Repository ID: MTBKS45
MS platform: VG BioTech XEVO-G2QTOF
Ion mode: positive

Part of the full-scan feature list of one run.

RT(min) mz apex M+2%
13.20 111.970 3.8e2 -
13.20 408.782 4.1e2 -
13.21 118.944 4.1e2 -
13.21 126.958 3.6e2 -
13.21 453.787 6.0e2 -
13.21 235.870 4.8e2 -
13.21 183.986 3.6e2 -
13.21 236.939 3.6e2 -
13.21 147.971 6.5e2 -
13.21 471.790 3.6e2 -
13.22 408.792 4.1e2 -
13.22 149.959 3.6e2 -
13.22 114.973 5.6e2 -
13.22 90.506 4.2e2 -
13.23 131.932 4.4e2 -
13.23 262.858 7.6e2 -
13.23 263.862 4.2e2 -
13.24 126.970 4.2e2 -
13.24 90.508 4.3e2 -
13.24 471.798 3.5e2 -
13.24 186.981 3.4e2 -
13.25 114.971 7.1e2 -
13.25 184.962 5.2e2 -
13.25 275.894 3.9e2 -
13.25 263.867 5.0e2 -
13.25 158.005 4.2e2 -
13.25 287.893 3.9e2 -
13.25 131.970 4.4e2 -
13.25 154.967 6.6e2 -
13.25 287.889 4.4e2 -
13.25 90.008 3.8e2 -
13.25 158.004 3.5e2 -
13.26 145.956 5.0e2 -
13.26 187.961 5.5e2 -
13.26 275.888 5.0e2 -
13.26 110.522 3.6e2 -
13.27 114.974 5.6e2 -
13.27 304.893 3.5e2 -
13.27 143.961 7.9e2 -
13.27 276.897 3.9e2 -
13.27 137.965 4.1e2 -
13.28 280.866 3.6e2 -
13.28 89.941 4.4e2 -
13.28 154.970 4.4e2 -
13.28 275.892 3.5e2 -
13.29 236.941 3.4e2 -
13.29 182.962 6.3e2 -
13.29 126.957 3.6e2 -
13.29 158.006 5.2e2 -
13.29 126.973 3.4e2 -
13.30 304.898 3.7e2 -
13.30 112.957 4.1e2 -
13.30 235.871 3.8e2 -
13.31 241.885 6.5e2 -
13.31 262.857 4.3e2 -
13.32 263.863 5.2e2 -
13.32 280.872 3.7e2 -
13.32 199.990 5.4e2 -
13.33 112.018 3.4e2 -
13.33 263.868 4.6e2 -
13.33 139.989 3.6e2 -
13.33 262.860 4.3e2 -
13.33 114.972 5.2e2 -
13.34 187.961 4.9e2 -
13.34 111.986 3.6e2 -
13.35 182.963 7.0e2 -
13.35 184.960 3.5e2 -
13.36 145.956 3.8e2 -
13.37 241.888 5.0e2 -
13.37 112.954 3.4e2 -
13.37 184.963 3.9e2 -
13.38 241.885 6.3e2 -
13.38 171.996 5.0e2 -
13.38 89.940 4.5e2 -
13.38 98.514 4.4e2 -
13.39 182.966 4.8e2 -
13.39 187.961 5.4e2 -
13.39 112.019 4.8e2 -
13.40 303.884 5.2e2 -
13.40 280.870 3.6e2 -
13.40 263.866 3.8e2 -
13.41 262.858 4.3e2 -
13.41 171.993 5.1e2 -
13.41 303.890 3.7e2 -
13.41 154.969 4.0e2 -
13.42 276.897 3.4e2 -
13.42 187.963 3.7e2 -
13.42 145.955 5.8e2 -
13.42 98.513 3.6e2 -
13.43 187.956 3.6e2 -
13.44 131.970 3.5e2 -
13.44 154.993 3.5e2 -
13.45 97.964 3.7e2 -
13.45 262.858 4.7e2 -
13.46 187.957 3.6e2 -
13.46 107.952 7.9e2 -
13.46 241.886 5.6e2 -
13.46 258.883 4.7e2 -
13.47 154.992 3.4e2 -
13.47 161.972 3.7e2 -
13.47 89.507 4.8e2 -
13.48 110.021 4.7e2 -
13.48 161.968 3.7e2 -
13.49 241.882 4.2e2 -
13.50 111.023 5.2e2 -
13.50 186.983 3.6e2 -
13.52 114.968 4.0e2 -
13.52 128.971 3.6e2 -
13.53 161.970 4.5e2 -
13.54 263.866 4.9e2 -
13.54 169.978 3.4e2 -
13.54 262.857 3.4e2 -
13.55 187.959 5.2e2 -
13.55 241.883 4.6e2 -
13.55 156.968 5.1e2 -
13.56 187.962 3.5e2 -
13.56 182.963 5.2e2 -
13.56 133.950 3.4e2 -
13.56 136.954 3.5e2 -
13.56 89.941 3.9e2 -
13.57 161.967 3.5e2 -
13.58 146.940 3.9e2 -
13.58 184.983 4.1e2 -
13.59 114.971 3.7e2 -
13.59 262.860 3.8e2 -
13.59 145.954 5.4e2 -
13.59 258.884 3.9e2 -
13.59 146.938 4.5e2 -
13.59 241.888 4.0e2 -
13.60 241.885 3.9e2 -
13.60 136.948 3.6e2 -
13.60 89.507 3.5e2 -
13.61 258.887 5.1e2 -
13.61 161.971 3.7e2 -
13.61 184.990 3.5e2 -
13.62 154.968 3.6e2 -
13.63 136.951 3.9e2 -
13.64 139.961 5.2e2 -
13.64 235.874 4.0e2 -
13.64 262.858 3.5e2 -
13.64 156.968 5.1e2 -
13.64 136.954 4.2e2 -
13.66 146.938 5.1e2 -
13.66 262.859 4.2e2 -
13.66 161.971 4.2e2 -
13.66 164.947 3.6e2 -
13.67 263.865 4.5e2 -
13.67 136.951 4.3e2 -
13.67 187.959 3.7e2 -
13.68 258.887 3.8e2 -
13.68 156.971 4.4e2 -
13.70 171.150 3.4e2 -
13.71 136.954 4.1e2 -
13.71 262.858 3.9e2 -
13.71 187.962 3.7e2 -
13.72 146.936 4.5e2 -
13.73 142.957 3.5e2 -
13.73 114.970 3.4e2 -
13.74 182.961 4.1e2 -
13.74 145.958 4.0e2 -
13.74 96.961 6.7e2 -
13.74 145.955 5.1e2 -
13.75 187.962 3.5e2 -
13.75 142.963 5.6e2 -
13.76 263.867 3.7e2 -
13.76 146.936 4.3e2 -
13.77 139.964 6.1e2 -
13.77 142.961 5.3e2 -
13.77 96.962 8.3e2 -
13.77 136.951 3.8e2 -
13.77 146.939 4.9e2 -
13.79 184.961 3.4e2 -
13.79 161.970 4.5e2 -
13.79 184.988 4.9e2 -
13.81 136.952 4.5e2 -
13.81 161.970 3.5e2 -
13.81 156.967 5.4e2 -
13.81 182.963 3.6e2 -
13.82 159.963 7.2e2 -
13.82 142.961 5.6e2 -
13.84 146.938 5.8e2 -
13.86 184.984 4.4e2 -
13.86 136.954 4.7e2 -
13.87 139.964 5.4e2 -
13.88 161.970 3.9e2 -
13.88 182.963 3.6e2 -
13.90 146.939 4.6e2 -
13.90 145.956 5.1e2 -
13.91 142.957 3.4e2 -
13.92 145.955 5.6e2 -
13.93 156.968 3.7e2 -
13.94 146.935 3.5e2 -
13.95 146.940 5.0e2 -
13.96 142.961 5.6e2 -
13.98 136.954 4.5e2 -
14.00 159.966 5.7e2 -
14.01 156.967 3.8e2 -
14.04 139.965 5.9e2 -
14.04 161.970 4.5e2 -
14.05 159.963 4.0e2 -
14.05 136.951 3.6e2 -
14.06 159.972 4.8e2 -
14.06 241.884 3.5e2 -
14.08 159.968 7.8e2 -
14.10 184.987 4.4e2 -
14.11 142.962 5.6e2 -
14.11 159.969 7.6e2 -
14.11 139.965 4.6e2 -
14.12 97.966 3.7e2 -
14.13 145.956 4.6e2 -
14.14 182.964 3.8e2 -
14.15 161.971 4.4e2 -
14.15 156.968 4.4e2 -
14.16 145.928 6.9e2 -
14.17 159.969 5.4e2 -
14.17 139.961 4.0e2 -
14.18 145.956 5.0e2 -
14.18 142.962 4.6e2 -
14.19 159.965 6.0e2 -
14.19 156.968 3.9e2 -
14.19 136.950 3.3e2 -
14.20 146.937 3.7e2 -
14.21 96.960 4.3e2 -
14.21 182.986 4.0e2 -
14.23 182.963 4.2e2 -
14.23 142.963 4.7e2 -
14.24 184.986 4.2e2 -
14.25 159.969 5.9e2 -
14.25 146.938 4.3e2 -
14.25 145.927 6.9e2 -
14.27 159.966 7.0e2 -
14.27 136.954 4.1e2 -
14.28 182.967 3.7e2 -
14.29 161.968 4.5e2 -
14.30 159.968 6.7e2 -
14.30 136.953 3.4e2 -
14.31 156.966 3.4e2 -
14.31 161.971 4.4e2 -
14.31 97.970 5.8e2 -
14.31 145.955 4.3e2 -
14.31 171.148 3.4e2 -
14.32 139.964 4.3e2 -
14.33 182.986 4.4e2 -
14.34 156.967 3.5e2 -
14.35 139.966 3.6e2 -
14.36 136.953 3.6e2 -
14.36 145.955 3.8e2 -
14.37 159.973 5.1e2 -
14.37 159.962 3.4e2 -
14.37 142.961 4.3e2 -
14.38 139.963 5.2e2 -
14.38 184.989 3.8e2 -
14.39 142.960 3.7e2 -
14.40 146.937 4.1e2 -
14.40 159.967 5.8e2 -
14.41 142.963 3.9e2 -
14.42 161.970 4.3e2 -
14.42 136.953 3.7e2 -
14.42 159.972 4.8e2 -
14.43 145.955 4.2e2 -
14.45 241.884 3.4e2 -
14.46 117.937 6.2e2 -
14.47 97.971 5.1e2 -
14.47 184.985 3.5e2 -
14.48 118.945 5.9e2 -
14.48 182.983 3.7e2 -
14.51 156.966 3.7e2 -
14.56 139.964 5.9e2 -
14.56 241.885 4.5e2 -
14.57 142.960 5.8e2 -
14.57 159.970 6.9e2 -
14.58 96.962 6.7e2 -
14.58 145.928 5.8e2 -
14.60 145.955 4.6e2 -
14.61 161.970 5.0e2 -
14.62 241.882 3.5e2 -
14.63 184.987 5.0e2 -
14.64 241.886 4.3e2 -
14.64 145.959 4.0e2 -
14.65 107.950 4.1e2 -
14.66 139.964 7.8e2 -
14.66 159.963 5.8e2 -
14.66 145.956 4.5e2 -
14.67 142.962 6.4e2 -
14.67 182.963 3.8e2 -
14.70 117.938 4.3e2 -
14.72 145.930 7.2e2 -
14.72 145.955 4.6e2 -
14.72 241.880 3.9e2 -
14.73 158.004 3.4e2 -
14.73 156.967 3.5e2 -
14.74 159.964 4.6e2 -
14.74 107.951 5.6e2 -
14.75 184.987 3.4e2 -
14.76 161.968 3.7e2 -
14.78 182.959 3.3e2 -
14.78 182.986 5.7e2 -
14.78 159.962 4.0e2 -
14.80 154.966 3.5e2 -
14.80 161.969 4.3e2 -
14.82 145.955 4.1e2 -
14.84 107.951 4.1e2 -
14.85 145.953 4.1e2 -
14.86 159.966 6.0e2 -
14.86 258.888 3.6e2 -
14.87 182.964 3.4e2 -
14.90 107.952 5.1e2 -
14.90 145.954 4.4e2 -
14.91 139.963 5.6e2 -
14.91 241.884 3.3e2 -
14.93 182.986 5.7e2 -
14.94 145.929 5.7e2 -
14.94 145.955 4.7e2 -
14.97 156.967 3.8e2 -
